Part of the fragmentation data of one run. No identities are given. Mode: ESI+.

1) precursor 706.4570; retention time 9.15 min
mz,intensity
690.208,28
689.129,100
672.099,4
671.080,16
604.348,11
603.317,32
586.065,6
584.976,25
584.241,5
517.189,15
500.092,5
498.942,24
432.192,5
431.115,20
413.001,14
345.176,14
326.951,16
240.853,6
155.158,4

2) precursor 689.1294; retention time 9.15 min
mz,intensity
671.087,42
670.475,14
604.295,4
603.305,100
586.064,4
584.978,66
584.348,20
517.255,36
500.093,4
498.982,57
498.351,17
431.284,50
412.861,35
345.186,26
326.976,29
259.112,5
240.911,14
155.199,6

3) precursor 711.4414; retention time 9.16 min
mz,intensity
711.448,100
692.070,4
627.419,4
626.349,13
625.282,45
541.443,2
540.354,8
539.308,32
454.284,7
453.283,36
368.209,3
367.218,16
281.232,5

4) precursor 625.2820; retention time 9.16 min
mz,intensity
541.112,5
540.351,29
539.407,100
454.303,18
453.396,90
368.238,19
367.153,73
281.223,11
195.117,14

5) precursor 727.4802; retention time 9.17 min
mz,intensity
725.522,7
643.470,9
642.329,26
641.298,100
557.386,6
556.314,18
555.338,66
471.264,6
470.280,10
469.247,69
384.250,5
383.230,27

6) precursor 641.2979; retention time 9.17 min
mz,intensity
557.344,5
556.361,25
555.264,100
469.305,54
383.277,55

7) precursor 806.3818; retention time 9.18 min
mz,intensity
790.271,22
789.268,100
788.660,7
787.688,10
787.002,6
771.146,26
704.289,7
703.330,32
685.899,11
684.871,35
617.223,19
600.088,8
598.928,38
584.853,12
531.170,23
517.170,13
512.900,28
498.981,13
445.161,19
431.184,20
427.092,12
426.440,6
413.079,12
359.260,9
345.263,10
340.930,14
326.992,21
240.853,12

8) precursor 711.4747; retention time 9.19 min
mz,intensity
692.178,8
627.431,6
626.289,38
625.267,100
540.322,23
539.333,74
454.318,17
453.291,80
368.140,6
367.202,41
281.250,10

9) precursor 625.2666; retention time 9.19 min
mz,intensity
540.380,28
539.493,100
454.414,13
453.372,84
367.240,85
281.134,5

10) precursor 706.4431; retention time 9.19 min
mz,intensity
690.218,31
689.198,100
672.060,4
671.076,14
604.320,10
603.270,30
586.012,6
584.971,24
518.168,5
517.112,15
499.968,6
498.957,25
498.158,4
431.180,20
412.919,16
345.198,14
326.972,15
241.017,5

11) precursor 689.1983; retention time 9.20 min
mz,intensity
671.123,40
670.432,13
604.346,9
603.268,100
585.851,9
584.959,81
584.188,12
517.251,35
500.113,7
498.858,72
497.827,11
431.115,49
413.050,26
412.369,7
345.180,29
326.971,30
326.248,6
259.178,7
241.013,14
155.146,7

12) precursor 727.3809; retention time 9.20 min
mz,intensity
725.460,7
643.385,11
642.338,24
641.377,100
557.423,5
556.381,19
555.260,64
471.327,7
470.307,18
469.257,69
383.156,23

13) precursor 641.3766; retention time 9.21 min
mz,intensity
556.176,9
555.248,100
470.392,12
469.251,85
384.292,8
383.342,59
297.160,6

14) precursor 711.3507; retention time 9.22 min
mz,intensity
626.404,17
625.292,100
540.360,13
539.248,76
454.382,9
453.272,89
367.244,39
281.154,7

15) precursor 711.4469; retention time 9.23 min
mz,intensity
692.240,8
627.470,7
626.367,29
625.307,100
540.382,17
539.383,58
454.347,11
453.251,78
368.209,5
367.176,33
281.280,8

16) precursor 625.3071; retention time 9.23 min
mz,intensity
541.510,6
540.403,18
539.345,100
454.279,20
453.412,88
368.205,6
367.288,94
281.137,4

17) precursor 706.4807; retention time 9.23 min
mz,intensity
690.139,27
689.144,100
672.116,6
670.981,18
604.387,10
603.292,29
586.030,6
585.063,25
584.279,5
517.266,15
499.930,5
498.942,25
498.229,4
431.141,20
412.987,14
412.252,4
345.091,13
327.154,12
240.964,6
155.095,4

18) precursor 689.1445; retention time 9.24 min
mz,intensity
671.104,58
670.360,6
604.232,9
603.200,100
584.867,88
517.175,30
498.922,69
498.057,7
431.176,36
412.959,26
412.293,9
345.195,25
327.072,21
259.067,5
241.162,10
155.155,7

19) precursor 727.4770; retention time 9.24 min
mz,intensity
643.393,15
642.344,32
641.262,100
557.462,7
556.501,17
555.359,81
471.253,6
470.220,17
469.226,75
384.273,6
383.241,32

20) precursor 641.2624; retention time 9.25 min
mz,intensity
639.457,6
556.302,17
555.383,100
470.172,10
469.342,78
383.228,50
297.288,9
274.300,6

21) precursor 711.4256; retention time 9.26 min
mz,intensity
626.373,16
625.377,100
540.253,5
539.286,62
454.331,10
453.313,61
367.246,33
281.199,5

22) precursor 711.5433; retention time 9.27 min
mz,intensity
692.239,8
627.412,6
626.327,30
625.330,100
540.395,18
539.341,71
454.278,16
453.279,75
368.220,8
367.228,38
281.166,9

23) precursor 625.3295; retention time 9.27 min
mz,intensity
541.570,4
540.373,20
539.346,100
454.231,6
453.421,50
368.268,7
367.248,55
281.058,14

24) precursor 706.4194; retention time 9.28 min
mz,intensity
690.266,31
689.185,100
672.182,4
671.120,16
670.410,4
604.247,10
603.268,34
586.065,6
584.896,28
517.202,16
499.988,6
499.042,22
498.407,7
432.336,4
431.185,21
412.944,15
345.177,14
326.962,18
240.863,8
155.167,5

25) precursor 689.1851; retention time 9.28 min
mz,intensity
671.060,56
670.182,6
603.250,100
586.134,6
585.005,81
584.323,24
517.190,51
498.778,82
431.074,58
412.944,39
412.132,10
345.266,27
326.849,39
259.198,6
240.987,12
155.143,9

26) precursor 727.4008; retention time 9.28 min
mz,intensity
643.317,8
642.415,26
641.363,100
557.352,7
556.234,18
555.237,73
471.320,5
470.291,16
469.224,80
384.310,4
383.229,29

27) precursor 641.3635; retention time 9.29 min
mz,intensity
557.322,15
556.483,32
555.254,100
470.200,11
469.317,72
384.291,7
383.035,54
297.175,10

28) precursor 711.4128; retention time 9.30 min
mz,intensity
626.504,22
625.368,100
540.237,11
539.335,62
454.275,9
453.247,73
367.244,37
281.229,7

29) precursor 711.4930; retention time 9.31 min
mz,intensity
692.238,7
627.448,8
626.389,35
625.397,100
541.284,4
540.307,18
539.329,67
454.285,18
453.270,79
368.351,9
367.305,35
281.324,8

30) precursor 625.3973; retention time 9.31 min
mz,intensity
540.310,42
539.333,100
454.291,8
453.356,88
368.288,13
367.160,82
281.032,7

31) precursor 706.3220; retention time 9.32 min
mz,intensity
690.172,28
689.184,100
672.116,6
670.991,15
604.260,10
603.230,33
586.163,5
585.124,20
584.450,7
517.225,15
499.977,5
499.047,20
498.365,8
431.198,18
412.845,16
345.138,13
326.992,14
240.952,7

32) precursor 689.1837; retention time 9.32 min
mz,intensity
670.872,57
604.276,9
603.166,100
585.902,7
584.910,89
517.159,34
499.009,59
498.244,16
431.332,51
412.848,37
412.037,9
345.222,23
326.855,30
259.136,4
241.208,13
155.185,7

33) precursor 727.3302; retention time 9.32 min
mz,intensity
725.565,6
643.407,11
642.434,32
641.403,100
557.294,6
556.313,20
555.272,59
471.383,6
470.255,16
469.211,75
384.295,5
383.169,29

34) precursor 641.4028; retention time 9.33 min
mz,intensity
641.404,100
639.502,4
557.356,3
556.281,12
555.291,29
469.278,55
384.130,13
383.228,34

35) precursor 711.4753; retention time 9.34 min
mz,intensity
626.398,14
625.305,100
540.329,10
539.287,57
454.372,12
453.299,68
367.179,35
281.105,6

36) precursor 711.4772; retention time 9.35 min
mz,intensity
692.184,10
627.445,6
626.412,33
625.402,100
540.349,19
539.329,68
454.204,17
453.216,81
368.353,7
367.315,40
281.200,9

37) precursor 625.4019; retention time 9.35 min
mz,intensity
540.479,19
539.386,100
454.356,12
453.333,99
368.129,6
367.255,62
281.129,10

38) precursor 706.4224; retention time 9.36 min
mz,intensity
690.168,30
689.079,100
672.252,4
671.098,16
604.326,11
603.255,33
586.108,8
585.002,25
584.336,7
517.243,16
499.971,8
498.908,24
431.136,20
412.957,15
345.109,13
327.005,15
240.890,7
155.070,4

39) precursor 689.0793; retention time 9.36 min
mz,intensity
672.084,9
670.904,60
604.282,9
603.191,100
585.093,69
584.425,37
517.188,39
499.941,6
498.841,87
497.661,4
431.299,53
413.069,30
412.413,21
345.130,30
326.960,34
326.294,6
241.071,16
155.150,7

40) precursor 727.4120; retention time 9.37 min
mz,intensity
643.451,11
642.415,30
641.359,100
557.311,5
556.295,18
555.345,73
471.261,5
470.211,15
469.208,72
384.293,6
383.283,29

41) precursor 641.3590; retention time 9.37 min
mz,intensity
641.367,100
557.491,5
555.475,66
470.205,5
469.347,48
383.170,51
298.237,3

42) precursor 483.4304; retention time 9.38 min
mz,intensity
467.472,7
466.467,30
465.466,100
464.845,6
283.258,9

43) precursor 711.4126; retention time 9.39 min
mz,intensity
692.303,8
627.354,5
626.337,32
625.329,100
540.367,20
539.383,76
454.375,16
453.307,83
368.302,7
367.214,34
281.256,9

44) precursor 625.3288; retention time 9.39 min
mz,intensity
618.512,5
540.391,37
539.412,100
455.286,6
454.148,9
453.299,78
367.278,81
281.234,22

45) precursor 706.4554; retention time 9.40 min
mz,intensity
690.296,29
689.163,100
671.915,5
671.076,14
604.328,8
603.269,33
586.053,6
585.079,17
584.363,7
517.208,14
500.072,5
498.865,28
431.146,19
412.952,16
345.277,11
326.905,18
240.862,7

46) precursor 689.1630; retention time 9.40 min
mz,intensity
671.064,46
669.956,8
604.270,12
603.319,100
585.952,5
585.000,78
584.114,14
517.237,33
498.821,68
498.045,6
431.128,50
412.992,33
412.348,12
345.225,25
327.026,31
326.274,12
259.179,8
240.843,14
155.107,8

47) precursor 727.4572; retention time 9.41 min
mz,intensity
643.302,11
642.376,36
641.336,100
557.362,8
556.271,21
555.288,89
471.269,5
470.242,17
469.300,82
383.229,33

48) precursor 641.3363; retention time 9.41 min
mz,intensity
557.440,10
556.401,40
555.299,94
470.440,25
469.312,88
384.289,7
383.306,100

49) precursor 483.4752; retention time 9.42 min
mz,intensity
467.518,6
466.457,26
465.417,100
283.343,9

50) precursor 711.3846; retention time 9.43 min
mz,intensity
711.386,100
709.613,2
692.206,3
627.472,2
626.425,16
625.364,45
540.315,7
539.369,36
454.256,8
453.206,37
368.288,3
367.286,19
281.226,5

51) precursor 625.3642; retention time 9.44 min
mz,intensity
540.375,36
539.356,100
454.416,31
453.303,86
368.253,9
367.150,99
281.270,14

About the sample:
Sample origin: Natrarchaeobius chitinivorans
Instrument: LTQ XL
Preparation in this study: Freeze-dried biomass extracted by modified Bligh-Dyer, redissolved in hexane:isopropanol:water, analysed by normal-phase HPLC-ion trap MS (LTQ XL).
Setting: hypersaline lake isolate
Material: archaeal biomass lipid extract
Data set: Lipidome of archaea From Hypersaline Lakes2
Tags: amylolytic natronoarchaea, sulfur-respiring haloarchaea, hypersaline lakes, lipids, archaea
